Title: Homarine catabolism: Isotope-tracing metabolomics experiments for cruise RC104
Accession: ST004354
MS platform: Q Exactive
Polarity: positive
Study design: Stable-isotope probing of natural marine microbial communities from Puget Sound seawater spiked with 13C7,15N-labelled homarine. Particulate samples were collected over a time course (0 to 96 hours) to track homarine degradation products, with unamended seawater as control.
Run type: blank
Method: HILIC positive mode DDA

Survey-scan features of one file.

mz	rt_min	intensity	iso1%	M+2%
99.092	16.93	5.8e3	-	-
165.051	16.95	8.2e3	-	-
294.979	16.95	7.9e3	-	-
127.017	16.95	7.4e3	-	-
163.075	16.95	6.5e3	-	-
649.881	16.98	9.2e3	-	-
178.123	16.98	8.8e3	-	-
226.024	16.98	7.4e3	-	-
73.078	16.98	6.9e3	-	-
426.948	16.98	6.7e3	-	-
226.053	16.98	6.5e3	-	-
362.927	16.98	6.2e3	-	-
199.189	16.98	5.6e3	-	-
183.035	17.02	1.3e4	-	-
225.984	17.02	8.6e3	-	-
415.981	17.05	1.1e4	-	-
254.965	17.05	1.1e4	-	-
396.394	17.05	9.9e3	-	-
201.030	17.05	8.9e3	-	-
167.013	17.05	7.2e3	-	-
220.990	17.05	6.7e3	-	-
303.959	17.07	1.0e4	-	-
243.016	17.07	9.8e3	-	-
434.929	17.07	7.9e3	-	-
199.169	17.07	6.8e3	-	-
253.961	17.07	6.8e3	-	-
119.040	17.09	2.2e4	-	-
142.048	17.09	1.5e4	-	-
184.037	17.09	9.8e3	-	-
112.100	17.09	9.3e3	-	-
329.964	17.09	8.6e3	-	-
354.977	17.09	8.3e3	-	-
315.004	17.09	7.5e3	-	-
312.016	17.09	7.4e3	-	-
198.128	17.09	6.4e3	-	-
126.020	17.09	5.8e3	-	-
523.895	17.11	1.7e4	-	-
187.126	17.11	6.9e3	-	-
309.953	17.11	6.7e3	-	-
519.889	17.11	6.3e3	-	-
361.919	17.11	5.9e3	-	-
145.985	17.11	5.8e3	-	-
543.941	17.14	1.1e4	-	-
179.054	17.14	9.9e3	-	-
409.984	17.14	8.4e3	-	-
101.035	17.14	8.3e3	-	-
240.142	17.14	6.0e3	-	-
201.001	17.16	1.2e4	-	-
352.259	17.16	7.8e3	-	-
75.094	17.16	6.9e3	-	-
96.053	17.16	5.6e3	-	-
382.958	17.18	8.3e3	-	-
499.951	17.18	8.3e3	-	-
96.045	17.18	7.2e3	-	-
209.052	17.18	5.8e3	-	-
327.944	17.18	5.7e3	-	-
142.996	17.18	5.6e3	-	-
495.883	17.21	9.2e3	-	-
268.977	17.21	7.4e3	-	-
289.958	17.21	6.7e3	-	-
282.969	17.21	5.8e3	-	-
106.053	17.23	7.6e3	-	-
123.055	17.23	7.0e3	-	-
144.031	17.23	6.8e3	-	-
294.979	17.23	6.3e3	-	-
290.269	17.23	6.1e3	-	-
383.399	17.26	3.3e4	29	-
123.394	17.26	1.5e4	-	-
169.047	17.26	8.2e3	-	-
117.102	17.26	6.5e3	-	-
280.002	17.26	6.4e3	-	-
229.072	17.28	7.1e3	-	-
468.905	17.28	6.5e3	-	-
142.048	17.30	1.5e4	-	-
279.001	17.30	1.5e4	-	-
558.917	17.30	1.0e4	-	-
353.981	17.30	8.3e3	-	-
648.885	17.32	9.5e3	-	-
163.524	17.32	8.8e3	-	-
115.095	17.32	7.9e3	-	-
289.000	17.32	7.3e3	-	-
193.133	17.32	6.3e3	-	-
213.281	17.32	5.9e3	-	-
134.096	17.32	5.6e3	-	-
180.997	17.34	7.7e3	-	-
324.217	17.34	6.5e3	-	-
346.950	17.36	1.4e4	-	-
374.962	17.36	1.1e4	-	-
132.102	17.36	8.5e3	-	-
165.030	17.36	8.2e3	-	-
324.968	17.36	7.9e3	-	-
309.953	17.36	7.8e3	-	-
199.169	17.36	6.2e3	-	-
208.170	17.36	5.7e3	-	-
434.929	17.39	1.0e4	-	-
300.965	17.39	8.9e3	-	-
358.201	17.39	8.2e3	-	-
330.975	17.39	7.1e3	-	-
301.952	17.41	1.1e4	-	-
100.040	17.41	1.1e4	-	-
188.923	17.41	8.4e3	-	-
286.985	17.41	7.8e3	-	-
221.987	17.41	6.0e3	-	-
158.986	17.43	7.9e3	-	-
234.185	17.43	5.8e3	-	-
229.199	17.46	8.5e3	-	-
315.003	17.46	6.0e3	-	-
242.996	17.48	1.1e4	-	-
98.072	17.48	1.0e4	-	-
191.957	17.48	8.3e3	-	-
470.938	17.48	7.4e3	-	-
211.108	17.48	6.1e3	-	-
184.032	17.48	5.9e3	-	-
503.911	17.51	1.1e4	-	-
224.987	17.51	9.0e3	-	-
98.989	17.51	7.4e3	-	-
352.259	17.51	6.6e3	-	-
172.116	17.51	6.4e3	-	-
142.048	17.52	1.5e4	-	-
167.043	17.52	1.3e4	-	-
280.002	17.52	7.8e3	-	-
375.116	17.52	6.5e3	-	-
327.944	17.52	5.9e3	-	-
438.997	17.55	1.3e4	-	-
193.133	17.55	7.6e3	-	-
163.075	17.55	6.1e3	-	-
175.123	17.57	7.1e3	-	-
315.999	17.57	6.2e3	-	-
156.983	17.59	3.0e4	-	-
394.006	17.59	9.5e3	-	-
492.323	17.59	8.0e3	-	-
103.087	17.59	6.7e3	-	-
512.895	17.62	1.2e4	-	-
409.984	17.62	8.4e3	-	-
225.984	17.62	7.4e3	-	-
259.008	17.62	6.7e3	-	-
285.989	17.62	6.0e3	-	-
142.048	17.64	1.7e4	-	-
187.126	17.64	8.1e3	-	-
74.033	17.64	8.1e3	-	-
234.185	17.64	7.0e3	-	-
208.191	17.64	6.8e3	-	-
140.082	17.64	6.3e3	-	-
123.015	17.67	1.0e4	-	-
165.051	17.67	8.6e3	-	-
178.082	17.67	7.9e3	-	-
309.953	17.67	7.4e3	-	-
122.970	17.67	6.0e3	-	-
156.983	17.69	2.6e4	-	-
145.028	17.69	1.0e4	-	-
74.531	17.69	8.2e3	-	-
304.937	17.71	1.2e4	-	-
524.896	17.71	1.1e4	-	-
109.101	17.71	7.9e3	-	-
163.524	17.71	7.6e3	-	-
289.958	17.71	7.3e3	-	-
165.147	17.71	6.5e3	-	-
286.985	17.71	6.3e3	-	-
289.000	17.71	6.1e3	-	-
143.154	17.74	1.1e4	-	-
216.005	17.74	7.5e3	-	-
142.048	17.78	1.8e4	-	-
268.977	17.78	1.0e4	-	-
669.865	17.83	9.5e3	-	-
416.978	17.83	9.3e3	-	-
256.975	17.83	9.2e3	-	-
301.952	17.83	9.0e3	-	-
89.060	17.83	8.9e3	-	-
436.342	17.83	8.1e3	-	-
165.030	17.83	7.2e3	-	-
88.087	17.83	7.1e3	-	-
290.269	17.83	7.1e3	-	-
495.883	17.83	6.4e3	-	-
186.054	17.83	6.2e3	-	-
200.045	17.83	5.9e3	-	-
361.919	17.83	5.8e3	-	-
123.066	17.85	1.0e4	-	-
295.978	17.85	9.0e3	-	-
305.956	17.85	7.9e3	-	-
123.055	17.85	7.3e3	-	-
179.064	17.85	7.1e3	-	-
181.163	17.85	6.6e3	-	-
104.049	17.85	6.0e3	-	-
243.016	17.88	1.0e4	-	-
191.957	17.88	1.0e4	-	-
329.978	17.88	8.3e3	-	-
142.996	17.88	8.1e3	-	-
242.996	17.88	8.0e3	-	-
150.027	17.88	7.3e3	-	-
175.990	17.88	5.8e3	-	-
269.974	17.90	9.9e3	-	-
497.918	17.92	1.3e4	-	-
308.990	17.92	1.1e4	-	-
88.089	17.92	1.0e4	-	-
216.005	17.92	9.2e3	-	-
125.107	17.92	8.9e3	-	-
158.986	17.92	7.3e3	-	-
98.985	17.92	6.3e3	-	-
198.009	17.95	3.6e4	-	-
409.984	17.95	1.0e4	-	-
